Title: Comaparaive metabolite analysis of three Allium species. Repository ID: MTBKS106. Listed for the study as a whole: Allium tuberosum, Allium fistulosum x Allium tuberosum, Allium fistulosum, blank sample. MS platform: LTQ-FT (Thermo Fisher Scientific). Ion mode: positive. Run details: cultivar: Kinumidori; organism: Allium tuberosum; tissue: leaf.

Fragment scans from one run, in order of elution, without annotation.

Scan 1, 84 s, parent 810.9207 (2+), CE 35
* 666.0558,135
* 679.9006,297
* 680.5094,188
* 722.6430,122
* 736.6684,1000
* 787.8843,103
* 788.6368,101
* 793.2327,58
* 1065.4294,68
* 1164.5476,145
* 1165.5236,81
* 1221.6152,63

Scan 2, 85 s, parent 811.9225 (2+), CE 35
* 666.2720,120
* 680.4395,555
* 722.8739,111
* 736.4330,158
* 737.0652,1000
* 737.9976,74
* 788.3652,169
* 789.0781,80
* 793.6635,80
* 1066.5454,65
* 1164.6543,98
* 1165.5652,158
* 1166.5691,60
* 1222.5974,64

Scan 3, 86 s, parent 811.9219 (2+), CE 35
* 666.2349,103
* 680.2908,427
* 681.0494,207
* 722.8756,133
* 736.8569,1000
* 737.5546,366
* 788.3812,175
* 789.1176,94
* 793.7050,102
* 802.1906,92
* 1066.5117,74
* 1164.4915,78
* 1165.5436,195
* 1222.5437,72

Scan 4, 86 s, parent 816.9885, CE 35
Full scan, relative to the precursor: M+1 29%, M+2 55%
* 242.0176,120
* 244.0580,49
* 344.0819,84
* 346.0139,164
* 347.9541,64
* 437.9803,251
* 439.2696,203
* 439.9943,1000
* 441.0470,226
* 441.9882,438
* 457.5559,55
* 533.9749,175
* 536.0389,63
* 619.0599,77

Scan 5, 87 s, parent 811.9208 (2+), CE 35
* 666.5803,152
* 680.2751,446
* 681.0408,203
* 723.0375,150
* 736.7624,1000
* 737.5514,474
* 788.5508,258
* 794.0218,97
* 802.1930,97
* 1066.4487,75
* 1164.5791,79
* 1165.5558,192
* 1166.6099,65
* 1222.6010,55

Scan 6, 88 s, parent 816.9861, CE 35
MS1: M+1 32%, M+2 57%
* 242.0767,62
* 244.1448,57
* 344.0695,84
* 345.9778,176
* 348.0858,68
* 437.9976,280
* 439.1123,151
* 439.9825,1000
* 440.9985,237
* 441.9385,507
* 457.4672,56
* 533.9318,158
* 534.9039,55
* 536.0405,59

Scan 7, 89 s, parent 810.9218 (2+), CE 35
* 666.0485,155
* 679.8000,340
* 680.5041,347
* 722.5556,155
* 727.6132,56
* 736.5422,1000
* 737.4133,140
* 788.2275,246
* 793.1943,89
* 994.4705,52
* 1065.4385,85
* 1164.5635,210
* 1165.5424,119
* 1221.5205,73

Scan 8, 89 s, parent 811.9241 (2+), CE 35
* 666.3262,129
* 680.3144,471
* 681.1135,165
* 722.8488,120
* 728.1263,57
* 736.8366,1000
* 737.6133,338
* 788.3550,160
* 789.1021,121
* 793.6886,97
* 1066.5393,69
* 1164.5491,73
* 1165.5724,188
* 1222.6749,65

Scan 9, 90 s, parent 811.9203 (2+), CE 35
* 666.5179,88
* 680.2630,461
* 681.0364,175
* 722.8080,97
* 736.7864,1000
* 737.5140,402
* 788.5274,223
* 794.0295,106
* 802.1978,78
* 1066.4850,66
* 1164.5121,86
* 1165.5162,169
* 1166.5450,72
* 1222.4939,73

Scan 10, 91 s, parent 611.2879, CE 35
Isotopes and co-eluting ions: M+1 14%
* 195.1128,131
* 196.1085,67
* 366.2041,123
* 369.2507,91
* 397.2978,399
* 398.2858,877
* 399.2847,176
* 436.1767,70
* 437.1996,115
* 448.1996,379
* 449.2398,1000
* 450.2150,218
* 578.2402,260
* 579.2462,74

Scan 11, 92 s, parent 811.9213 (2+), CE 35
* 666.6602,110
* 680.2529,365
* 681.0373,141
* 723.0516,114
* 736.9438,1000
* 737.8947,73
* 788.5414,152
* 793.6838,66
* 802.2234,61
* 1066.4612,57
* 1164.5769,63
* 1165.5586,155
* 1166.5787,47
* 1222.5647,51

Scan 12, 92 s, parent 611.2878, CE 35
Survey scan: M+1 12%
* 195.0958,110
* 196.0768,65
* 366.2032,110
* 369.2196,81
* 397.2216,418
* 398.2236,903
* 399.2114,173
* 436.1774,65
* 437.1292,113
* 448.1954,381
* 449.2136,1000
* 450.2656,193
* 578.2528,296
* 579.3350,61

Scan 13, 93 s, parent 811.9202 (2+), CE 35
* 666.1987,127
* 667.0704,71
* 680.2488,454
* 681.1121,193
* 722.8592,127
* 736.7823,1000
* 737.5267,428
* 788.3892,224
* 789.2548,123
* 793.7398,122
* 1066.5889,82
* 1164.6819,98
* 1165.5420,192
* 1166.5759,98

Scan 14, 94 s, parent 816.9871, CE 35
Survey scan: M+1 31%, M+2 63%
* 242.1066,75
* 343.8461,67
* 346.0432,163
* 348.0499,63
* 437.9749,351
* 438.9905,146
* 439.9842,1000
* 440.9445,248
* 442.0200,442
* 457.5577,77
* 532.0507,42
* 533.9548,147
* 535.9926,84
* 619.0816,72

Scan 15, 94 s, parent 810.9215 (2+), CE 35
* 665.8614,91
* 666.7073,44
* 679.8475,287
* 680.4724,265
* 722.3577,88
* 723.0461,73
* 736.5548,1000
* 737.4876,124
* 788.0662,213
* 793.1630,93
* 1065.5145,72
* 1164.5430,184
* 1165.6155,95
* 1221.5929,86

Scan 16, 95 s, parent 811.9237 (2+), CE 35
* 666.2567,110
* 680.2646,439
* 681.0422,222
* 723.0163,179
* 736.7554,1000
* 737.5276,431
* 788.5544,250
* 794.0923,74
* 802.2358,122
* 1066.5518,70
* 1164.5151,68
* 1165.4913,173
* 1166.5818,65
* 1222.5610,77

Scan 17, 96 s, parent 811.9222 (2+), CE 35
* 666.2536,103
* 680.4485,637
* 681.4456,86
* 722.9275,143
* 736.8367,1000
* 737.5001,536
* 788.5783,231
* 789.5522,64
* 793.6667,107
* 802.5168,77
* 1066.6060,91
* 1165.4856,176
* 1166.6262,96
* 1222.5532,83

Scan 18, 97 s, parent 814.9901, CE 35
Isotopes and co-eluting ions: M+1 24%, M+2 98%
* 242.0547,94
* 342.0669,44
* 343.9567,163
* 345.9863,171
* 437.9855,795
* 439.0703,232
* 439.9717,1000
* 441.0370,71
* 455.4365,48
* 531.9850,111
* 533.9372,159
* 617.1052,44
* 619.1829,59

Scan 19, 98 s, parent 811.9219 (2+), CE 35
* 666.2686,121
* 679.9763,162
* 680.5936,426
* 723.0463,147
* 736.5555,310
* 737.1676,1000
* 788.3766,111
* 789.1912,104
* 793.6312,86
* 802.2673,89
* 1066.4705,71
* 1164.5731,74
* 1165.5620,168
* 1166.5557,71

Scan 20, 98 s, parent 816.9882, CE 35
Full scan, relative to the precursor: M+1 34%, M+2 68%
* 242.0178,81
* 244.1726,44
* 343.9444,79
* 345.9449,156
* 348.0521,72
* 437.9614,254
* 439.0198,113
* 439.9960,1000
* 441.0276,196
* 442.0495,439
* 457.5161,63
* 533.9960,125
* 536.0332,74
* 619.0587,58

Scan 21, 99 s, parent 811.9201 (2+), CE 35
* 666.2655,155
* 680.2449,458
* 681.0325,255
* 722.8784,133
* 723.6022,71
* 736.7803,1000
* 737.5006,487
* 788.3483,163
* 789.0407,98
* 794.1099,85
* 802.2336,79
* 1164.4907,71
* 1165.5258,189
* 1166.6438,78

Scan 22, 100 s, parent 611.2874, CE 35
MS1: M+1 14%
* 195.0664,129
* 365.3628,87
* 366.2605,92
* 369.1970,81
* 397.2640,456
* 398.2778,975
* 399.2361,165
* 436.2994,71
* 437.2399,151
* 448.2360,449
* 449.2161,1000
* 450.2946,214
* 578.2756,291
* 579.2994,100

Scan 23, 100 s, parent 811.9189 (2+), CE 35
* 666.2847,118
* 680.2862,452
* 681.0336,223
* 723.0794,186
* 736.7830,1000
* 737.4935,451
* 788.5635,265
* 793.6461,92
* 802.1866,70
* 1066.4926,83
* 1164.5814,82
* 1165.5693,204
* 1166.5616,66
* 1222.5645,70

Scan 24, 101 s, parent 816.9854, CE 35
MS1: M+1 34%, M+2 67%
* 242.0482,67
* 343.8884,97
* 345.9846,213
* 348.0181,69
* 438.0050,319
* 439.1916,192
* 440.0359,1000
* 441.0341,217
* 441.9499,492
* 532.0060,60
* 533.9923,139
* 535.0044,54
* 535.9464,64
* 619.1018,60

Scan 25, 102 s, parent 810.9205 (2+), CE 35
* 666.0198,216
* 679.8455,362
* 680.5286,355
* 722.6308,184
* 736.3569,1000
* 737.0136,688
* 788.1027,247
* 789.0226,59
* 793.5759,140
* 1065.5686,128
* 1164.5458,244
* 1165.5535,159
* 1221.5996,115
* 1222.6121,65

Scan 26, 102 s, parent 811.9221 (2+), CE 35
* 666.3631,94
* 680.3154,477
* 681.0974,164
* 722.8635,112
* 736.5350,236
* 737.1513,1000
* 788.4896,204
* 793.6688,102
* 802.5015,65
* 1066.4707,56
* 1164.5276,76
* 1165.5288,171
* 1166.5859,65
* 1222.5881,68

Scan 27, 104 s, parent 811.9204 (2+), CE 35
* 666.2820,88
* 680.4209,605
* 681.4843,59
* 722.7928,104
* 723.5864,67
* 736.8751,1000
* 737.5961,353
* 788.5386,248
* 793.6665,74
* 1066.5236,77
* 1164.5797,81
* 1165.5724,178
* 1166.6069,64
* 1222.6343,64

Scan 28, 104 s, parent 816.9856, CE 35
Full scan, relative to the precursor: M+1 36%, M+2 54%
* 242.0873,89
* 244.1293,42
* 343.9784,108
* 345.9573,140
* 348.0293,49
* 437.9896,237
* 439.0818,121
* 439.9872,1000
* 441.0295,193
* 442.0292,484
* 457.5070,60
* 533.9897,126
* 619.1840,47

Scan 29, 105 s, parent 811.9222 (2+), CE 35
* 666.5294,116
* 680.2869,373
* 681.0764,161
* 722.7995,79
* 723.6125,53
* 736.9370,1000
* 738.0474,68
* 788.6452,168
* 793.6389,89
* 802.1717,60
* 1066.4961,55
* 1164.5857,59
* 1165.5300,139
* 1222.6340,62

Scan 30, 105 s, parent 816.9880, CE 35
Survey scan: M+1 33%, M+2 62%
* 242.1295,75
* 344.0775,63
* 345.9888,166
* 348.0393,54
* 438.0152,263
* 439.1323,141
* 439.9788,1000
* 440.9811,200
* 441.9238,499
* 442.8775,40
* 534.0144,99
* 534.9431,49
* 536.0242,71
* 619.1578,43

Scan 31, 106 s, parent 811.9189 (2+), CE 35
* 666.3165,150
* 680.2693,488
* 681.0359,183
* 723.0040,175
* 736.7809,1000
* 737.4118,295
* 738.0385,78
* 788.5378,232
* 794.1484,71
* 802.1650,84
* 1066.5321,69
* 1164.5035,92
* 1165.5239,184
* 1222.6221,77

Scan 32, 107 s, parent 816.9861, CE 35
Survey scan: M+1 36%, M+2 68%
* 242.1092,67
* 244.2315,49
* 343.8666,75
* 345.9484,155
* 347.9836,86
* 437.9573,310
* 439.0065,113
* 439.9874,1000
* 440.9994,176
* 442.0122,523
* 457.4935,71
* 534.0026,146
* 536.0770,70
* 619.0928,58

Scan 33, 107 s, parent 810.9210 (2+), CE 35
* 666.0497,180
* 680.0772,457
* 680.9587,76
* 722.5773,153
* 727.8345,52
* 736.5938,1000
* 737.4376,158
* 788.1942,160
* 793.1926,67
* 1065.4648,75
* 1164.5930,194
* 1165.5796,87
* 1221.5703,80

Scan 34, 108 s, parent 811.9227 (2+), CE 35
* 666.2396,90
* 680.4212,463
* 681.5196,55
* 722.8178,103
* 723.5897,56
* 736.9631,1000
* 738.0225,99
* 788.4963,203
* 793.6581,73
* 1066.5293,64
* 1164.5652,65
* 1165.5481,143
* 1166.5869,50
* 1222.6141,66

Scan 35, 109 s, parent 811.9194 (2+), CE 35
* 666.2390,114
* 680.3226,594
* 681.1584,218
* 722.9052,142
* 723.7150,75
* 736.7982,1000
* 737.5964,416
* 788.7234,269
* 793.8926,81
* 802.2242,130
* 1066.4811,74
* 1164.6238,107
* 1165.6017,209
* 1222.5865,86

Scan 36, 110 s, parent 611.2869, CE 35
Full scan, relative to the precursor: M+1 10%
* 195.0810,131
* 236.1344,61
* 366.1800,120
* 368.1768,66
* 369.2037,91
* 397.2037,383
* 398.2293,938
* 399.2108,156
* 437.1934,145
* 448.2666,471
* 449.2223,1000
* 450.2579,214
* 578.2382,296
* 579.3675,89

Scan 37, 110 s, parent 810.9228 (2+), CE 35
* 665.8237,93
* 666.4780,102
* 680.0466,523
* 680.9223,77
* 722.3412,87
* 723.1253,84
* 736.5915,1000
* 737.4190,141
* 788.0899,182
* 793.6070,81
* 1065.5001,84
* 1164.5640,183
* 1165.5844,84
* 1221.5461,81

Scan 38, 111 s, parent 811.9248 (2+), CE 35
* 666.2471,154
* 680.2177,477
* 680.9658,266
* 723.0389,123
* 736.7759,1000
* 737.5104,609
* 788.6400,290
* 794.0007,76
* 802.1536,95
* 1066.4844,87
* 1164.4432,57
* 1165.5012,202
* 1166.5265,80
* 1222.6023,60

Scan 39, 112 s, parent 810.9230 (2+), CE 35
* 665.8601,102
* 666.5352,76
* 679.8366,315
* 680.5225,356
* 722.3588,89
* 723.0838,91
* 736.5410,1000
* 737.3906,136
* 788.1487,169
* 793.0823,88
* 1065.4392,71
* 1164.6184,170
* 1165.5619,106
* 1221.6354,82

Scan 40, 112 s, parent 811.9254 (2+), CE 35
* 666.2258,95
* 680.4120,477
* 681.5061,61
* 722.7457,76
* 736.9484,1000
* 737.9296,76
* 788.5598,186
* 793.6871,76
* 802.1721,71
* 1066.5581,62
* 1164.5428,47
* 1165.5885,145
* 1166.5505,50
* 1222.6055,59

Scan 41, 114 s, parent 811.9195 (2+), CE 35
* 666.2010,91
* 680.2693,322
* 681.0828,164
* 722.7499,64
* 723.6193,54
* 728.1464,59
* 736.9958,1000
* 738.0195,87
* 788.3269,138
* 788.9304,59
* 793.7229,73
* 1066.5225,58
* 1164.5387,58
* 1165.5645,141

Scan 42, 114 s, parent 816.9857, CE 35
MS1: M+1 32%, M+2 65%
* 242.1375,78
* 344.1293,64
* 345.9857,148
* 347.8696,60
* 437.9815,268
* 438.9772,101
* 439.9608,1000
* 440.9850,203
* 442.0385,437
* 457.4462,96
* 533.9374,135
* 535.9070,68
* 619.0729,54

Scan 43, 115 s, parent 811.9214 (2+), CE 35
* 666.3207,73
* 680.2495,389
* 680.9413,129
* 722.7993,75
* 736.9514,1000
* 737.9716,82
* 788.3511,123
* 789.0516,107
* 794.1363,92
* 802.1958,67
* 1066.4395,69
* 1164.7048,63
* 1165.5648,130
* 1166.5728,61

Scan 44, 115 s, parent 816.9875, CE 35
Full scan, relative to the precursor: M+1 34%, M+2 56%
* 242.0202,72
* 344.0107,66
* 345.8898,193
* 347.9238,81
* 437.9634,288
* 439.1259,197
* 439.9736,1000
* 440.9918,206
* 442.0148,512
* 443.0922,42
* 533.9258,163
* 536.0031,47
* 618.9556,70
* 621.1119,48

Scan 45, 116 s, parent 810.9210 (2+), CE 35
* 666.0408,128
* 680.1017,503
* 681.0602,56
* 722.6324,126
* 736.6122,1000
* 737.4598,87
* 787.8079,85
* 788.5090,92
* 793.1613,67
* 1065.4026,67
* 1164.5713,159
* 1165.5798,117
* 1221.5820,77
* 1222.6475,47

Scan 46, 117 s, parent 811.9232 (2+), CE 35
* 666.3282,129
* 667.1284,61
* 680.2855,511
* 681.0022,200
* 722.8871,149
* 736.7808,1000
* 737.5206,393
* 788.5954,241
* 793.7069,100
* 802.1588,98
* 1066.5728,73
* 1164.5850,89
* 1165.5408,191
* 1166.5183,83

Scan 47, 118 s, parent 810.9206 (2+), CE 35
* 666.0891,274
* 679.8555,629
* 680.4993,531
* 722.4260,132
* 723.2365,96
* 736.3312,912
* 737.0818,1000
* 788.1747,373
* 793.0611,110
* 1065.4769,106
* 1164.5583,346
* 1165.4646,195
* 1221.5417,99
* 1222.6036,89

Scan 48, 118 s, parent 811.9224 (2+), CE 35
* 666.2353,125
* 667.0380,92
* 680.2734,521
* 681.0178,170
* 723.5279,102
* 736.8068,1000
* 737.5313,624
* 788.3376,127
* 789.1224,178
* 793.8281,122
* 1066.5179,92
* 1164.7203,81
* 1165.6082,169
* 1166.5922,99

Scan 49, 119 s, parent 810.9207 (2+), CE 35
* 665.7912,103
* 666.4105,83
* 680.1264,694
* 722.5975,183
* 727.6702,104
* 736.3823,1000
* 737.0247,699
* 788.1425,232
* 793.5931,118
* 1065.4663,112
* 1164.5569,215
* 1165.5403,146
* 1221.5610,100
* 1222.6736,86

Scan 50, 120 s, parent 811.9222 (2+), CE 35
* 666.2194,131
* 680.2357,470
* 681.0246,191
* 722.8412,149
* 736.8162,1000
* 737.5361,423
* 788.3913,180
* 789.0865,83
* 793.7085,95
* 802.2130,90
* 1066.5538,84
* 1164.5408,80
* 1165.5588,163
* 1222.6451,74

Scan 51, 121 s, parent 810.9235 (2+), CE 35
* 665.8373,93
* 666.5510,49
* 679.8780,314
* 680.6232,215
* 722.6024,127
* 736.5795,1000
* 737.4583,86
* 787.9201,108
* 788.6386,78
* 793.2854,52
* 1065.4568,63
* 1164.5419,155
* 1165.5509,90
* 1221.5793,65

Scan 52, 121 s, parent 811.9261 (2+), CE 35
* 666.2324,145
* 680.2479,451
* 681.0571,228
* 723.1123,168
* 736.7907,1000
* 737.5225,391
* 788.5381,275
* 793.7174,116
* 802.1832,95
* 1066.5031,79
* 1164.5519,71
* 1165.5818,196
* 1166.5948,58
* 1222.5815,90

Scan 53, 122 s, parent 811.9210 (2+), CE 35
* 666.3965,165
* 680.2587,534
* 681.0033,210
* 722.9850,155
* 736.8129,1000
* 737.5034,430
* 788.5500,279
* 793.5933,94
* 802.2180,95
* 1066.4688,84
* 1164.5808,79
* 1165.5686,189
* 1166.5840,64
* 1222.5750,77

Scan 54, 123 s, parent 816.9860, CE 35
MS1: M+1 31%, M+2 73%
* 242.0387,70
* 344.0903,77
* 345.9930,170
* 348.1779,47
* 437.9619,301
* 439.0209,154
* 439.9684,1000
* 441.0098,276
* 442.0044,493
* 457.5568,64
* 531.9311,45
* 534.0042,156
* 535.0908,47
* 536.0726,57

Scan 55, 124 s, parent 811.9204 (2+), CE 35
* 666.6796,134
* 680.2763,482
* 681.0372,199
* 723.2134,108
* 736.8101,1000
* 737.4989,409
* 788.4461,173
* 789.0944,91
* 793.6913,90
* 802.2230,74
* 1066.5072,74
* 1164.5591,87
* 1165.5663,184
* 1222.6194,72

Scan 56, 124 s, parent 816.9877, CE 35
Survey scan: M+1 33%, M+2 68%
* 242.0849,66
* 244.1279,46
* 343.9686,76
* 346.0753,167
* 348.0720,80
* 437.9717,253
* 439.1478,148
* 439.9653,1000
* 440.9945,196
* 441.9478,502
* 457.0703,50
* 533.9930,153
* 535.9606,62
* 619.0382,66

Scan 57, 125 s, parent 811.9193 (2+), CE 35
* 666.2508,93
* 680.2545,328
* 680.8966,120
* 681.5360,54
* 723.0776,122
* 736.9905,1000
* 738.0079,107
* 788.3731,107
* 789.0288,82
* 793.7013,100
* 802.2814,80
* 1164.7450,62
* 1165.6039,129
* 1222.6136,74

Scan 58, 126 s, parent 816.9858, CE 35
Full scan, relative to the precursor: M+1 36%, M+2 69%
* 242.0447,88
* 343.8901,80
* 346.0129,166
* 347.9935,61
* 437.9342,290
* 438.9075,119
* 439.9553,1000
* 440.9491,205
* 441.9718,440
* 457.8188,44
* 531.9264,47
* 534.0526,130
* 536.0489,77
* 618.9729,41

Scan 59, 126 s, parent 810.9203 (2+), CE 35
* 665.8041,83
* 666.6713,66
* 680.0429,430
* 680.9095,59
* 722.4183,101
* 723.2561,51
* 736.5557,1000
* 737.3857,149
* 788.0578,178
* 793.3890,119
* 1065.4518,87
* 1164.5510,154
* 1165.5339,70
* 1222.6377,50

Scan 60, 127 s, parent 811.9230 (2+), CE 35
* 666.2557,130
* 680.0082,201
* 680.6664,521
* 722.8206,119
* 728.2327,68
* 736.8239,1000
* 737.4946,410
* 788.5140,223
* 793.8463,105
* 802.2265,91
* 1066.5133,85
* 1164.5760,89
* 1165.5455,186
* 1222.6226,71

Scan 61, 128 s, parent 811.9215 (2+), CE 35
* 666.2121,73
* 680.3124,354
* 681.1057,106
* 722.7935,85
* 737.0239,1000
* 788.3561,114
* 789.1323,67
* 793.6492,62
* 802.2169,60
* 1066.5073,50
* 1164.5732,52
* 1165.5820,113
* 1166.6235,54
* 1222.5718,63

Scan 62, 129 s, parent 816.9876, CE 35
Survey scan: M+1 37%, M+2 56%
* 242.0577,76
* 244.1369,50
* 343.9927,86
* 346.0107,167
* 347.9501,79
* 437.9477,328
* 439.1208,165
* 439.9833,1000
* 441.0447,259
* 442.0364,489
* 457.4213,72
* 533.9304,178
* 536.0722,76
* 619.1356,69

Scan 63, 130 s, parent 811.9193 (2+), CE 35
* 666.2465,146
* 680.3077,541
* 681.0888,139
* 723.0591,153
* 728.1071,56
* 736.8106,1000
* 737.5364,412
* 788.5217,250
* 793.6832,99
* 802.2358,119
* 1066.4729,61
* 1164.5862,88
* 1165.5474,187
* 1222.5754,76

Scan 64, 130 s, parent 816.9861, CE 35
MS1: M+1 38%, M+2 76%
* 242.0513,74
* 343.9612,106
* 345.9686,162
* 348.0474,56
* 437.9643,273
* 438.9188,127
* 439.9724,1000
* 441.0121,217
* 442.0123,463
* 457.4996,55
* 533.8591,209
* 536.0490,72
* 619.0706,69

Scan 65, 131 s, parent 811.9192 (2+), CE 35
* 666.2558,75
* 680.0236,151
* 680.6308,354
* 722.8657,100
* 736.9894,1000
* 738.0451,79
* 788.3687,153
* 789.0659,66
* 793.7559,87
* 1066.5487,60
* 1164.5580,59
* 1165.5583,153
* 1166.5974,56
* 1222.5586,63

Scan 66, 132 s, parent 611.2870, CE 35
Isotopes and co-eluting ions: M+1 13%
* 195.0389,117
* 196.1763,58
* 366.2035,129
* 369.3086,84
* 397.2025,409
* 398.2275,1000
* 399.2334,191
* 436.1566,75
* 437.2155,163
* 448.1766,424
* 449.2038,959
* 450.3345,247
* 578.2860,284
* 579.2656,95

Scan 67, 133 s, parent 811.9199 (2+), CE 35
* 666.5970,97
* 680.3197,554
* 681.1148,151
* 723.0303,171
* 736.8072,1000
* 737.5198,372
* 788.5364,210
* 794.0982,76
* 802.2053,91
* 1066.4867,75
* 1164.6377,92
* 1165.5886,175
* 1166.5924,70
* 1222.5941,65

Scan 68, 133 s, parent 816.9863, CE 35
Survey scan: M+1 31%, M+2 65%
* 242.1123,71
* 344.0911,62
* 346.0367,156
* 348.0904,51
* 438.0062,270
* 438.9938,98
* 439.9827,1000
* 440.9623,202
* 441.9017,449
* 457.4905,76
* 533.9604,111
* 619.1487,44

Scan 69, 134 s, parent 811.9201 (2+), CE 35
* 666.2523,131
* 680.2432,513
* 681.0301,229
* 723.0792,193
* 736.7741,1000
* 737.6659,569
* 788.4529,267
* 789.1526,91
* 793.7908,95
* 802.2383,121
* 1066.5222,91
* 1164.4807,98
* 1165.5306,204
* 1166.5942,92

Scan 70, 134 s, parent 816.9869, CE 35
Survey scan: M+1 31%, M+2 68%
* 242.0359,74
* 344.1348,93
* 346.0396,148
* 347.9326,64
* 438.0447,338
* 439.0819,191
* 439.9695,1000
* 440.9169,180
* 441.9392,435
* 457.1107,53
* 458.0047,58
* 534.0538,106
* 535.9963,52
* 619.1490,74

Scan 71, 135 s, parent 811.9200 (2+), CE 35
* 666.4774,96
* 680.3361,458
* 681.0388,167
* 722.8405,136
* 736.7870,1000
* 737.5010,327
* 788.4509,248
* 793.7194,90
* 802.2693,109
* 1066.4362,74
* 1164.4818,82
* 1165.5216,178
* 1166.6058,79
* 1222.5295,75

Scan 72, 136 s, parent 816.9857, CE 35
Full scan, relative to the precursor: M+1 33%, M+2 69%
* 242.1082,70
* 344.0328,94
* 345.9235,119
* 346.9286,43
* 348.0685,59
* 437.9785,254
* 439.0718,144
* 439.9749,1000
* 440.9966,217
* 441.9883,395
* 457.4435,79
* 534.0547,131
* 535.9584,53
* 619.1451,40

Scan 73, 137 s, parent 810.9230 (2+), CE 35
* 665.8409,112
* 666.6133,70
* 680.0818,517
* 680.9186,70
* 722.6434,142
* 736.5506,1000
* 737.3976,130
* 787.8658,128
* 788.6500,79
* 793.2299,100
* 1065.4866,68
* 1164.5654,161
* 1165.5667,104
* 1221.5577,65

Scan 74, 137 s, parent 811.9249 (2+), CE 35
* 666.2411,96
* 679.8676,94
* 680.5545,487
* 722.8468,118
* 728.1236,62
* 736.8625,1000
* 737.5606,328
* 788.5358,224
* 793.7435,99
* 802.1133,95
* 1066.6119,82
* 1164.6575,100
* 1165.5574,156
* 1222.5919,65

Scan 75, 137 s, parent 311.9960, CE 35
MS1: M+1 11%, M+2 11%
* 177.0525,53
* 204.0801,184
* 206.1174,84
* 210.0102,46
* 211.0610,48
* 245.2263,50
* 246.0880,515
* 247.0611,120
* 248.0641,305
* 249.0547,51
* 269.9506,491
* 282.9779,113
* 283.9632,1000

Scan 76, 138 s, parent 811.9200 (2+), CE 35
* 666.1984,116
* 667.0218,60
* 679.9814,168
* 680.6144,476
* 722.8396,125
* 736.8682,1000
* 737.5670,319
* 788.3569,172
* 789.0345,85
* 794.0632,70
* 1066.4978,74
* 1164.4756,73
* 1165.5083,192
* 1222.6028,77

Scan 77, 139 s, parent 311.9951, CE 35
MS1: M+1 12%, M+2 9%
* 177.0312,56
* 203.9824,161
* 206.0270,74
* 210.0848,52
* 211.1746,51
* 246.0192,539
* 247.0941,95
* 248.0217,245
* 249.0834,41
* 269.9622,420
* 283.8979,1000

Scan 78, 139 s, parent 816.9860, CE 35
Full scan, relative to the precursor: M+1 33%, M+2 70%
* 242.1339,62
* 244.0261,52
* 343.9473,99
* 345.9540,145
* 348.1085,73
* 437.9737,299
* 439.1039,151
* 440.0148,1000
* 441.0083,207
* 442.0300,510
* 457.4000,78
* 459.3259,50
* 534.0361,141
* 536.0667,81

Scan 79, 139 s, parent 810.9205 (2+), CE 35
* 666.5726,91
* 680.0776,460
* 680.8956,66
* 722.5780,131
* 727.6065,53
* 736.6089,1000
* 737.4276,79
* 788.0947,171
* 793.2526,90
* 1065.5546,83
* 1164.5559,163
* 1165.5315,113
* 1221.5564,56
* 1222.6013,52

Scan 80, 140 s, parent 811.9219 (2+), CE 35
* 666.2382,110
* 680.2905,480
* 681.0862,154
* 722.8339,116
* 736.7850,1000
* 737.5443,412
* 788.5485,236
* 793.6685,96
* 802.2975,96
* 1066.4121,69
* 1164.7144,88
* 1165.6260,156
* 1166.5736,76
* 1222.6348,64

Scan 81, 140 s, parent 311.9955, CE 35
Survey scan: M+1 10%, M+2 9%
* 177.0474,58
* 204.0269,197
* 206.0439,95
* 210.1127,59
* 211.1975,61
* 245.9828,635
* 247.0132,146
* 248.0085,280
* 269.8503,562
* 283.1885,171
* 284.1077,1000

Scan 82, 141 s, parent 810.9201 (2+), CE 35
* 666.0556,140
* 680.0598,516
* 680.8777,85
* 722.6099,122
* 727.7734,46
* 736.5544,1000
* 737.4167,158
* 787.8688,103
* 788.6348,95
* 793.0784,55
* 1065.4510,68
* 1164.5450,165
* 1165.5621,63
* 1221.5703,83

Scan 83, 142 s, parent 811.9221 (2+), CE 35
* 666.4297,89
* 679.8370,72
* 680.5140,531
* 723.0066,162
* 736.7662,1000
* 737.4933,449
* 788.5754,221
* 793.7514,98
* 802.5858,56
* 1066.4509,73
* 1164.5499,90
* 1165.5203,183
* 1166.5730,69
* 1222.5310,80

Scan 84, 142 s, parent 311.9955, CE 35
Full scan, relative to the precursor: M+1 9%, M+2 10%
* 177.1132,54
* 204.1240,171
* 206.0578,91
* 210.1116,49
* 211.1160,59
* 246.0403,645
* 247.0447,103
* 248.0717,301
* 249.0869,63
* 269.8713,470
* 283.9573,1000

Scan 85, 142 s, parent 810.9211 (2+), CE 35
* 665.8982,84
* 666.5286,72
* 679.8168,288
* 680.5141,289
* 722.5034,97
* 723.1955,62
* 736.5679,1000
* 737.4133,149
* 788.0899,197
* 793.1512,57
* 1065.4221,68
* 1164.5701,155
* 1165.6089,82
* 1221.5425,80

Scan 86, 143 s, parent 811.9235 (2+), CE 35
* 666.3334,130
* 680.2672,465
* 681.0225,239
* 722.9158,144
* 736.7862,1000
* 737.5734,533
* 788.5757,267
* 793.7628,110
* 802.1466,81
* 1066.5999,84
* 1164.5092,98
* 1165.5369,195
* 1166.5734,75
* 1222.5345,89

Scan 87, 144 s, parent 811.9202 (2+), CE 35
* 666.2910,122
* 680.2962,470
* 680.9093,140
* 722.8503,102
* 728.2281,66
* 736.8453,1000
* 737.5634,342
* 788.3766,163
* 789.1327,71
* 794.1956,87
* 802.2037,114
* 1164.5016,82
* 1165.5619,168
* 1222.6021,85

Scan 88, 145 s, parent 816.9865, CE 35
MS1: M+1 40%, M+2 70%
* 242.1298,85
* 344.0895,57
* 345.9827,127
* 348.0438,62
* 438.0090,244
* 439.0914,129
* 440.0020,1000
* 441.0267,196
* 442.0482,385
* 533.9417,114
* 535.1858,52
* 536.0727,54
* 619.1143,67
* 621.1155,42

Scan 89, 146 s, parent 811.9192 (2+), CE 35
* 666.4855,168
* 680.2552,491
* 680.9980,197
* 723.1434,170
* 736.7894,1000
* 737.5157,524
* 788.5663,251
* 789.4332,65
* 793.6771,106
* 802.4854,67
* 1066.4727,69
* 1164.6707,84
* 1165.5736,167
* 1222.6718,76

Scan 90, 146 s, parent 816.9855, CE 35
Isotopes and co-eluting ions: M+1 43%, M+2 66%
* 242.1351,72
* 244.1675,42
* 343.9109,76
* 346.0569,154
* 348.0003,49
* 437.9992,292
* 439.0894,122
* 439.9776,1000
* 440.9991,164
* 441.9526,516
* 533.9804,110
* 535.8522,76
* 619.0395,73

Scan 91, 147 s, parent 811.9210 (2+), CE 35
* 666.2477,122
* 680.2844,607
* 681.0377,264
* 722.9836,210
* 736.8072,1000
* 737.5620,603
* 788.5767,266
* 793.8065,95
* 802.7083,68
* 1066.6057,71
* 1164.5697,111
* 1165.5541,208
* 1166.5774,77
* 1222.5579,73
